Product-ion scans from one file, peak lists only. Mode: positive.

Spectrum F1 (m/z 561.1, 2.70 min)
[
[221.1,3]
[383.0,100]
]

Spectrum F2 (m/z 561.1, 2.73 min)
[
[51.6,86]
[95.4,83]
[108.6,99]
[132.5,82]
[189.3,99]
[224.0,88]
[364.5,100]
[561.1,89]
]

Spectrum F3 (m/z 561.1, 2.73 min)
[
[51.8,3]
[76.0,3]
[83.1,3]
[98.5,3]
[157.2,3]
[214.9,17]
[215.0,7]
[304.2,4]
[383.0,100]
[398.1,26]
[399.1,40]
[405.3,3]
[473.0,4]
[561.1,4]
]

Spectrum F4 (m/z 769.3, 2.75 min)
[
[58.5,18]
[95.2,19]
[109.4,18]
[147.0,28]
[201.1,38]
[221.1,24]
[233.1,80]
[235.1,82]
[370.0,21]
[395.1,100]
[413.1,61]
[649.0,23]
]

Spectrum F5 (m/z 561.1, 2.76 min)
[
[52.9,5]
[52.9,6]
[57.6,5]
[64.7,6]
[127.4,6]
[221.1,8]
[275.7,6]
[383.0,100]
[398.1,29]
[399.1,38]
[447.2,6]
[561.1,8]
]

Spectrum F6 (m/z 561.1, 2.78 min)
[
[60.0,8]
[61.6,8]
[65.9,8]
[72.5,10]
[82.0,10]
[89.8,10]
[114.1,11]
[132.3,9]
[136.0,13]
[180.3,9]
[309.4,12]
[324.1,9]
[350.1,9]
[383.0,100]
[398.1,18]
[399.1,40]
[543.5,9]
]

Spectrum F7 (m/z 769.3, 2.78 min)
[
[100.3,12]
[147.0,24]
[170.3,11]
[173.5,11]
[183.5,11]
[201.1,60]
[203.1,18]
[217.0,15]
[233.1,64]
[235.1,79]
[263.2,13]
[288.4,11]
[395.1,100]
[413.1,62]
[427.1,12]
[482.6,11]
[509.2,14]
]

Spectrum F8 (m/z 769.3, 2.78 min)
[
[58.7,15]
[59.7,17]
[61.0,19]
[66.4,19]
[135.9,14]
[159.3,20]
[203.7,16]
[214.9,58]
[215.0,100]
[263.4,18]
[304.2,28]
[328.1,18]
[340.9,18]
]

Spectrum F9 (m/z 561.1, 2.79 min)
[
[56.8,63]
[66.7,75]
[73.1,61]
[80.8,79]
[139.5,79]
[180.5,77]
[197.1,81]
[201.2,87]
[216.4,81]
[221.1,100]
[265.0,73]
[306.1,74]
[312.9,72]
]

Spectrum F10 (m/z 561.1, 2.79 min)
[
[64.1,17]
[126.4,18]
[127.6,20]
[221.1,30]
[221.1,25]
[273.6,16]
[311.4,20]
[383.0,100]
]

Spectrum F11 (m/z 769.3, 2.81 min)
[
[58.2,27]
[85.3,28]
[90.6,31]
[103.9,22]
[125.4,24]
[134.5,22]
[149.2,25]
[185.0,38]
[201.1,37]
[203.1,29]
[221.1,33]
[233.1,97]
[235.1,39]
[246.9,28]
[289.7,28]
[330.6,30]
[395.1,100]
]

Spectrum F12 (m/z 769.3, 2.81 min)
[
[74.3,60]
[78.0,68]
[114.8,66]
[137.8,77]
[145.9,67]
[214.0,67]
[221.1,100]
[245.6,73]
[476.1,88]
[719.9,62]
]
